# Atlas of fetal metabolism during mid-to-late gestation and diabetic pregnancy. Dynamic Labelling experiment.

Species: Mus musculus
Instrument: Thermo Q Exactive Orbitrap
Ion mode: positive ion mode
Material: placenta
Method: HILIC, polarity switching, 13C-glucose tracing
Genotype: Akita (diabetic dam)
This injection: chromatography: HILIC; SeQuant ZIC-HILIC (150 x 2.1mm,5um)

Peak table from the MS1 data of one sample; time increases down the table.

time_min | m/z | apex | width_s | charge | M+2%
23.40 | 145.0756 | 1.5e4 | 17 | - | -
23.40 | 387.1602 | 5.9e3 | 38 | - | -
23.40 | 130.0648 | 3.6e3 | 17 | - | -
23.46 | 168.0684 | 6.6e4 | 86 | - | -
23.46 | 285.2887 | 7.5e3 | 31 | - | -
23.46 | 447.3456 | 4.2e3 | 34 | - | -
23.46 | 226.9037 | 4.1e3 | 59 | - | -
23.46 | 176.0346 | 3.8e3 | 28 | - | -
23.46 | 126.0659 | 2.9e3 | 41 | - | -
23.46 | 133.0856 | 2.7e3 | 62 | - | -
23.51 | 154.0527 | 1.2e4 | 52 | - | -
23.51 | 512.5016 | 6.6e3 | 24 | - | -
23.51 | 132.0763 | 3.8e3 | 100 | - | -
23.51 | 103.0867 | 3.8e3 | 201 | - | -
23.51 | 141.0655 | 3.7e3 | 146 | - | -
23.51 | 427.1528 | 3.0e3 | 41 | - | -
23.51 | 88.0396 | 3.0e3 | 104 | - | -
23.57 | 647.4561 | 1.1e4 | 31 | 1 | -
23.57 | 170.0641 | 3.4e3 | 31 | - | -
23.57 | 581.8355 | 2.6e3 | 21 | - | -
23.57 | 659.7758 | 2.4e3 | 31 | - | -
23.63 | 169.0718 | 3.9e3 | 69 | - | -
23.63 | 78.9560 | 3.3e3 | 41 | - | -
23.63 | 128.9646 | 3.1e3 | 41 | - | -
23.69 | 130.1223 | 3.3e4 | 104 | - | -
23.69 | 182.0840 | 4.7e3 | 79 | - | -
23.69 | 148.0963 | 3.9e3 | 52 | - | -
23.69 | 132.1015 | 3.7e3 | 93 | - | -
23.69 | 230.9157 | 3.1e3 | 31 | - | -
23.69 | 171.1005 | 2.8e3 | 66 | - | -
23.69 | 244.1322 | 2.7e3 | 27 | - | -
23.69 | 140.0690 | 2.5e3 | 41 | - | -
23.69 | 268.1030 | 2.3e3 | 21 | - | -
23.74 | 95.0857 | 4.5e4 | 17 | - | -
23.74 | 109.1012 | 2.8e4 | 24 | - | -
23.74 | 206.0242 | 1.2e4 | 100 | - | -
23.74 | 540.5329 | 4.8e3 | 38 | - | -
23.74 | 160.9664 | 3.5e3 | 76 | - | -
23.74 | 625.8007 | 3.1e3 | 34 | - | -
23.74 | 396.8471 | 2.8e3 | 35 | - | -
23.80 | 369.0219 | 5.6e4 | 59 | 1 | 70
23.80 | 232.0396 | 2.1e4 | 97 | - | -
23.80 | 112.1079 | 2.0e4 | 48 | - | -
23.80 | 213.1226 | 3.1e3 | 69 | - | -
23.80 | 83.0859 | 2.7e3 | 45 | - | -
23.80 | 327.3357 | 2.6e3 | 90 | - | -
23.80 | 529.9226 | 2.5e3 | 87 | - | -
23.80 | 932.7007 | 2.3e3 | 38 | - | -
23.86 | 128.9485 | 3.4e4 | 41 | - | -
23.86 | 413.0116 | 1.2e4 | 59 | 1 | 64
23.86 | 128.9699 | 4.2e3 | 34 | - | -
23.86 | 234.9074 | 3.5e3 | 111 | - | -
23.92 | 149.1168 | 3.2e3 | 197 | - | -
23.92 | 793.7633 | 2.5e3 | 59 | - | -
23.92 | 272.2574 | 2.3e3 | 34 | - | -
23.98 | 131.1255 | 2.9e3 | 45 | - | -
23.98 | 250.9992 | 2.7e3 | 48 | - | -
23.98 | 286.2729 | 2.5e3 | 38 | - | -
24.03 | 262.1427 | 2.9e3 | 21 | - | -
24.03 | 884.7897 | 2.6e3 | 55 | - | -
24.03 | 181.0965 | 2.5e3 | 24 | - | -
24.03 | 249.1841 | 2.5e3 | 38 | - | -
24.03 | 91.0950 | 2.1e3 | 35 | - | -
24.09 | 112.1079 | 2.3e4 | 45 | - | -
24.09 | 141.1131 | 2.5e3 | 17 | - | -
24.09 | 526.4290 | 2.0e3 | 17 | - | -
24.15 | 709.7804 | 2.8e3 | 14 | - | -
24.15 | 287.2207 | 2.5e3 | 66 | - | -
24.15 | 170.0642 | 2.5e3 | 35 | - | -
24.15 | 140.0690 | 2.2e3 | 79 | - | -
24.21 | 355.3667 | 3.5e3 | 107 | - | -
24.21 | 438.3770 | 3.0e3 | 73 | - | -
24.21 | 539.8444 | 2.1e3 | 27 | - | -
24.26 | 112.1083 | 2.7e4 | 45 | - | -
24.26 | 212.0904 | 8.8e3 | 21 | - | -
24.26 | 136.1117 | 2.7e3 | 24 | - | -
24.26 | 331.0012 | 2.0e3 | 31 | - | -
24.32 | 95.0857 | 6.6e4 | 31 | - | -
24.32 | 124.0965 | 3.3e3 | 62 | - | -
24.32 | 319.2831 | 2.5e3 | 66 | - | -
24.32 | 463.9519 | 2.4e3 | 21 | - | -
24.32 | 424.3616 | 1.9e3 | 17 | - | -
24.38 | 157.0852 | 3.1e3 | 45 | - | -
24.38 | 160.9008 | 3.1e3 | 94 | - | -
24.38 | 398.8389 | 2.9e3 | 129 | - | -
24.43 | 361.0319 | 3.6e3 | 169 | - | -
24.43 | 87.0443 | 2.8e3 | 76 | - | -
24.43 | 244.1323 | 2.4e3 | 38 | - | -
24.49 | 255.2309 | 2.8e3 | 49 | - | -
24.49 | 200.2003 | 2.4e3 | 73 | - | -
24.49 | 193.1429 | 2.2e3 | 25 | - | -
24.55 | 968.7717 | 3.0e3 | 42 | - | -
24.61 | 95.0857 | 7.0e4 | 17 | - | -
24.61 | 112.1239 | 4.9e3 | 45 | - | -
24.61 | 128.9684 | 4.8e3 | 170 | - | -
24.61 | 800.8082 | 3.3e3 | 56 | - | -
24.61 | 181.0965 | 2.4e3 | 49 | - | -
24.61 | 950.7357 | 2.4e3 | 45 | - | -
24.61 | 121.0281 | 2.1e3 | 25 | - | -
24.67 | 112.1080 | 2.5e4 | 38 | - | -
24.67 | 123.0914 | 2.2e3 | 14 | - | -
24.73 | 109.1013 | 2.5e4 | 52 | - | -
24.78 | 625.7849 | 4.9e3 | 42 | - | -
24.78 | 112.1206 | 4.5e3 | 35 | - | -
24.78 | 250.9990 | 3.3e3 | 84 | - | -
24.78 | 327.0768 | 3.2e3 | 132 | - | -
24.78 | 432.2782 | 2.7e3 | 41 | - | -
24.78 | 272.2574 | 2.5e3 | 41 | - | -
24.78 | 249.1841 | 1.9e3 | 17 | - | -
24.84 | 866.7577 | 2.5e3 | 28 | - | -
24.84 | 113.1110 | 1.8e3 | 35 | - | -
24.90 | 234.9285 | 4.2e3 | 84 | - | -
24.90 | 884.7890 | 3.4e3 | 17 | - | -
24.90 | 771.7801 | 3.1e3 | 35 | - | -
24.96 | 128.9482 | 3.6e4 | 59 | - | -
24.96 | 678.7687 | 3.4e3 | 21 | - | -
24.96 | 554.8127 | 2.8e3 | 31 | - | -
24.96 | 185.1531 | 2.3e3 | 14 | - | -
25.01 | 95.0857 | 7.2e4 | 21 | - | -
25.01 | 112.1079 | 2.5e4 | 17 | - | -
25.01 | 128.9699 | 4.9e3 | 42 | - | -
25.01 | 700.7635 | 3.6e3 | 24 | - | -
25.01 | 482.4031 | 3.0e3 | 184 | - | -
25.01 | 129.1271 | 2.9e3 | 79 | - | -
25.01 | 194.0975 | 2.7e3 | 83 | - | -
25.01 | 187.1072 | 2.3e3 | 35 | - | -
25.01 | 212.9350 | 2.2e3 | 35 | - | -
25.07 | 112.1248 | 4.1e3 | 66 | - | -
25.07 | 185.1167 | 3.2e3 | 28 | - | -
25.07 | 286.2729 | 2.9e3 | 42 | - | -
25.07 | 244.1899 | 2.6e3 | 24 | - | -
25.13 | 112.1247 | 4.8e3 | 104 | - | -
25.19 | 406.2208 | 2.9e3 | 77 | - | -
25.19 | 990.7534 | 2.6e3 | 24 | - | -
25.19 | 96.0807 | 2.3e3 | 80 | - | -
25.24 | 102.0914 | 2.9e4 | 45 | - | -
25.24 | 446.4243 | 3.4e3 | 108 | - | -
25.24 | 157.0855 | 3.3e3 | 66 | - | -
25.24 | 178.1332 | 2.8e3 | 49 | - | -
25.24 | 198.1845 | 2.5e3 | 45 | - | -
25.24 | 99.0806 | 2.5e3 | 69 | - | -
25.30 | 90.0916 | 3.3e4 | 56 | - | -
25.30 | 573.9491 | 3.3e3 | 224 | - | -
25.30 | 83.0859 | 3.1e3 | 49 | - | -
25.30 | 132.0763 | 2.7e3 | 66 | - | -
25.30 | 280.1610 | 2.0e3 | 28 | - | -
25.36 | 213.0355 | 2.5e3 | 35 | - | -
25.36 | 215.0935 | 2.4e3 | 24 | - | -
25.36 | 132.0649 | 2.3e3 | 42 | - | -
25.42 | 128.9482 | 4.0e4 | 59 | - | -
25.42 | 132.1016 | 3.2e3 | 38 | - | -
25.42 | 97.0398 | 2.5e3 | 59 | - | -
25.48 | 95.0857 | 7.4e4 | 31 | - | -
25.48 | 98.0966 | 1.4e4 | 166 | - | -
25.48 | 740.7806 | 4.9e3 | 121 | - | -
25.48 | 623.8261 | 3.4e3 | 35 | - | -
25.54 | 112.0759 | 7.7e3 | 221 | - | -
25.54 | 226.1065 | 3.1e3 | 146 | - | -
25.54 | 398.8834 | 2.8e3 | 149 | - | -
25.54 | 319.9023 | 2.5e3 | 21 | - | -
25.60 | 762.7621 | 4.8e3 | 70 | - | -
25.60 | 97.0762 | 2.9e3 | 31 | - | -
25.60 | 371.3141 | 2.3e3 | 42 | - | -
25.65 | 358.8910 | 9.9e3 | 252 | - | -
25.65 | 299.3045 | 3.7e3 | 139 | - | -
25.65 | 283.1017 | 3.5e3 | 149 | - | -
25.65 | 552.3879 | 3.4e3 | 166 | - | -
25.65 | 255.2306 | 2.9e3 | 69 | - | -
25.65 | 285.1797 | 2.5e3 | 28 | - | -
25.65 | 537.1641 | 2.5e3 | 49 | - | -
25.65 | 225.1841 | 2.4e3 | 59 | - | -
25.65 | 141.1020 | 2.4e3 | 38 | - | -
25.65 | 223.1685 | 2.3e3 | 28 | - | -
25.65 | 157.1217 | 2.1e3 | 24 | - | -
25.71 | 234.9291 | 5.1e3 | 76 | - | -
25.71 | 301.1397 | 3.8e3 | 201 | - | -
25.71 | 968.7716 | 3.5e3 | 158 | - | -
25.71 | 416.2131 | 3.0e3 | 45 | - | -
25.77 | 519.8366 | 9.9e3 | 124 | - | -
25.77 | 678.7796 | 3.6e3 | 31 | - | -
25.77 | 542.3186 | 2.0e3 | 24 | - | -
25.83 | 112.1079 | 3.3e4 | 90 | - | -
25.83 | 928.7537 | 6.7e3 | 221 | - | -
25.83 | 689.7712 | 3.8e3 | 42 | - | -
25.83 | 530.4059 | 2.4e3 | 24 | - | -
25.88 | 95.0857 | 7.4e4 | 17 | - | -
25.88 | 90.0916 | 3.3e4 | 21 | - | -
25.88 | 230.2469 | 1.9e4 | 38 | 1 | -
25.88 | 572.8026 | 5.4e3 | 90 | - | -
25.88 | 529.9228 | 3.2e3 | 45 | - | -
25.88 | 129.1271 | 3.1e3 | 48 | - | -
25.88 | 128.9745 | 2.6e3 | 45 | - | -
25.88 | 392.2857 | 2.4e3 | 28 | - | -
25.94 | 130.1587 | 3.9e4 | 132 | - | -
25.94 | 499.8264 | 1.2e4 | 227 | - | -
25.94 | 667.7904 | 8.2e3 | 107 | - | -
25.94 | 100.0394 | 2.6e3 | 28 | - | -
26.00 | 101.0791 | 3.4e3 | 38 | - | -
26.00 | 554.8123 | 3.1e3 | 107 | - | -
26.00 | 466.8547 | 3.0e3 | 145 | - | -
